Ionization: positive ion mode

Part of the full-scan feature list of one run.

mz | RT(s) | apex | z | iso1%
147.935 | 1103 | 6.5e1 | - | -
261.855 | 1103 | 5.3e1 | - | -
142.990 | 1103 | 4.8e1 | - | -
490.740 | 1103 | 4.5e1 | - | -
344.809 | 1103 | 4.5e1 | - | -
400.747 | 1103 | 3.5e1 | - | -
378.836 | 1104 | 7.3e1 | - | -
404.749 | 1104 | 4.4e1 | - | -
341.810 | 1105 | 6.1e1 | - | -
491.737 | 1105 | 6.0e1 | - | -
493.747 | 1105 | 4.2e1 | - | -
345.894 | 1105 | 3.9e1 | - | -
384.837 | 1105 | 1.1e2 | - | -
377.834 | 1105 | 5.0e1 | - | -
383.836 | 1106 | 1.3e2 | - | -
376.829 | 1106 | 4.3e1 | - | -
340.814 | 1106 | 4.2e1 | - | -
118.945 | 1106 | 3.7e1 | - | -
337.810 | 1106 | 3.5e1 | - | -
485.746 | 1106 | 5.9e1 | - | -
388.841 | 1107 | 5.3e1 | - | -
138.972 | 1107 | 4.8e1 | - | -
402.745 | 1107 | 4.5e1 | - | -
298.858 | 1107 | 4.4e1 | - | -
347.899 | 1107 | 3.6e1 | - | -
486.735 | 1107 | 4.7e1 | - | -
343.808 | 1108 | 5.2e1 | - | -
407.754 | 1108 | 4.5e1 | - | -
386.837 | 1108 | 9.4e1 | - | -
403.743 | 1108 | 5.0e1 | - | -
261.857 | 1109 | 5.0e1 | - | -
345.815 | 1109 | 4.6e1 | - | -
487.745 | 1109 | 7.1e1 | - | -
340.811 | 1109 | 4.4e1 | - | -
491.743 | 1110 | 5.5e1 | - | -
300.863 | 1110 | 5.1e1 | - | -
302.862 | 1110 | 3.7e1 | - | -
139.962 | 1111 | 1.2e2 | - | -
489.739 | 1111 | 6.8e1 | - | -
253.854 | 1111 | 5.0e1 | - | -
281.052 | 1111 | 3.5e1 | - | -
339.810 | 1111 | 5.1e1 | - | -
377.841 | 1111 | 5.1e1 | - | -
256.853 | 1112 | 5.6e1 | - | -
486.739 | 1112 | 3.6e1 | - | -
289.888 | 1112 | 3.5e1 | - | -
287.885 | 1113 | 6.7e1 | - | -
492.732 | 1113 | 3.6e1 | - | -
490.744 | 1113 | 5.5e1 | - | -
401.743 | 1113 | 3.7e1 | - | -
381.834 | 1114 | 6.8e1 | - | -
339.814 | 1115 | 5.7e1 | - | -
405.742 | 1115 | 3.7e1 | - | -
246.862 | 1116 | 6.6e1 | - | -
298.861 | 1116 | 4.4e1 | - | -
403.754 | 1116 | 4.3e1 | - | -
487.745 | 1118 | 6.1e1 | - | -
259.855 | 1118 | 7.4e1 | - | -
491.737 | 1119 | 5.4e1 | - | -
302.858 | 1119 | 3.6e1 | - | -
490.751 | 1120 | 4.2e1 | - | -
281.048 | 1120 | 4.4e1 | - | -
340.815 | 1120 | 4.1e1 | - | -
378.837 | 1121 | 5.0e1 | - | -
137.962 | 1121 | 4.5e1 | - | -
185.985 | 1121 | 3.5e1 | - | -
118.942 | 1121 | 5.7e1 | - | -
258.879 | 1121 | 5.6e1 | - | -
492.740 | 1121 | 3.9e1 | - | -
103.962 | 1121 | 3.6e1 | - | -
149.937 | 1122 | 5.1e1 | - | -
345.814 | 1122 | 4.6e1 | - | -
485.728 | 1122 | 4.6e1 | - | -
379.841 | 1122 | 4.5e1 | - | -
488.745 | 1122 | 4.3e1 | - | -
147.943 | 1123 | 7.2e1 | - | -
339.812 | 1123 | 6.1e1 | - | -
381.841 | 1123 | 5.4e1 | - | -
140.954 | 1123 | 5.1e1 | - | -
490.742 | 1123 | 4.2e1 | - | -
345.809 | 1123 | 5.3e1 | - | -
246.861 | 1124 | 5.0e1 | - | -
385.840 | 1124 | 5.9e1 | - | -
125.966 | 1125 | 4.8e1 | - | -
161.969 | 1125 | 4.3e1 | - | -
377.836 | 1125 | 4.1e1 | - | -
140.951 | 1125 | 5.7e1 | - | -
342.809 | 1125 | 4.8e1 | - | -
142.990 | 1126 | 7.3e1 | - | -
381.834 | 1126 | 5.4e1 | - | -
281.048 | 1126 | 5.1e1 | - | -
257.855 | 1126 | 3.6e1 | - | -
117.934 | 1127 | 4.2e1 | - | -
125.963 | 1128 | 4.2e1 | - | -
379.843 | 1128 | 4.0e1 | - | -
491.744 | 1128 | 4.5e1 | - | -
340.809 | 1128 | 4.0e1 | - | -
182.970 | 1129 | 1.5e2 | - | -
380.837 | 1129 | 8.2e1 | - | -
386.833 | 1129 | 6.2e1 | - | -
485.730 | 1129 | 5.0e1 | - | -
388.842 | 1129 | 3.8e1 | - | -
344.813 | 1129 | 3.8e1 | - | -
338.809 | 1129 | 3.7e1 | - | -
345.804 | 1130 | 5.5e1 | - | -
159.966 | 1130 | 7.1e1 | - | -
149.932 | 1131 | 4.2e1 | - | -
223.061 | 1131 | 3.7e1 | - | -
259.850 | 1131 | 4.7e1 | - | -
493.734 | 1131 | 3.5e1 | - | -
377.831 | 1132 | 4.1e1 | - | -
337.812 | 1132 | 3.5e1 | - | -
490.738 | 1134 | 4.3e1 | - | -
118.944 | 1135 | 4.3e1 | - | -
118.942 | 1136 | 3.8e1 | - | -
138.968 | 1136 | 3.6e1 | - | -
381.838 | 1136 | 5.3e1 | - | -
487.733 | 1136 | 4.0e1 | - | -
159.968 | 1138 | 6.3e1 | - | -
140.953 | 1138 | 4.5e1 | - | -
341.809 | 1140 | 5.9e1 | - | -
342.815 | 1140 | 5.3e1 | - | -
385.840 | 1140 | 5.0e1 | - | -
281.048 | 1140 | 5.6e1 | - | -
159.964 | 1140 | 4.8e1 | - | -
149.931 | 1141 | 4.0e1 | - | -
336.815 | 1141 | 3.5e1 | - | -
489.734 | 1142 | 5.1e1 | - | -
345.810 | 1143 | 4.6e1 | - | -
223.061 | 1143 | 3.9e1 | - | -
386.835 | 1144 | 4.9e1 | - | -
258.875 | 1144 | 4.0e1 | - | -
117.959 | 1144 | 4.0e1 | - | -
144.963 | 1144 | 3.7e1 | - | -
137.963 | 1145 | 5.2e1 | - | -
343.810 | 1146 | 4.9e1 | - | -
339.812 | 1146 | 4.9e1 | - | -
489.744 | 1146 | 3.8e1 | - | -
182.963 | 1147 | 1.4e2 | - | -
147.942 | 1147 | 8.9e1 | - | -
491.743 | 1147 | 4.1e1 | - | -
345.807 | 1149 | 4.4e1 | - | -
487.740 | 1150 | 4.8e1 | - | -
223.063 | 1150 | 4.5e1 | - | -
344.810 | 1151 | 5.0e1 | - | -
342.810 | 1151 | 4.7e1 | - | -
339.817 | 1151 | 5.0e1 | - | -
159.967 | 1152 | 5.6e1 | - | -
386.839 | 1152 | 4.9e1 | - | -
385.834 | 1152 | 4.2e1 | - | -
138.972 | 1152 | 3.7e1 | - | -
149.934 | 1154 | 4.8e1 | - | -
381.832 | 1154 | 3.8e1 | - | -
177.054 | 1154 | 3.9e1 | - | -
490.740 | 1156 | 3.7e1 | - | -
343.815 | 1157 | 4.6e1 | - | -
491.747 | 1157 | 4.4e1 | - | -
385.830 | 1158 | 4.9e1 | - | -
140.950 | 1158 | 4.4e1 | - | -
186.979 | 1159 | 1.4e2 | - | -
383.841 | 1159 | 5.1e1 | - | -
117.935 | 1159 | 4.4e1 | - | -
488.730 | 1159 | 4.0e1 | - | -
340.805 | 1159 | 3.7e1 | - | -
487.732 | 1159 | 3.6e1 | - | -
125.963 | 1160 | 3.7e1 | - | -
182.961 | 1161 | 1.0e2 | - | -
117.959 | 1162 | 4.4e1 | - | -
161.969 | 1162 | 4.6e1 | - | -
345.813 | 1163 | 4.6e1 | - | -
381.833 | 1163 | 4.1e1 | - | -
337.812 | 1164 | 3.9e1 | - | -
117.937 | 1165 | 4.3e1 | - | -
149.931 | 1165 | 4.1e1 | - | -
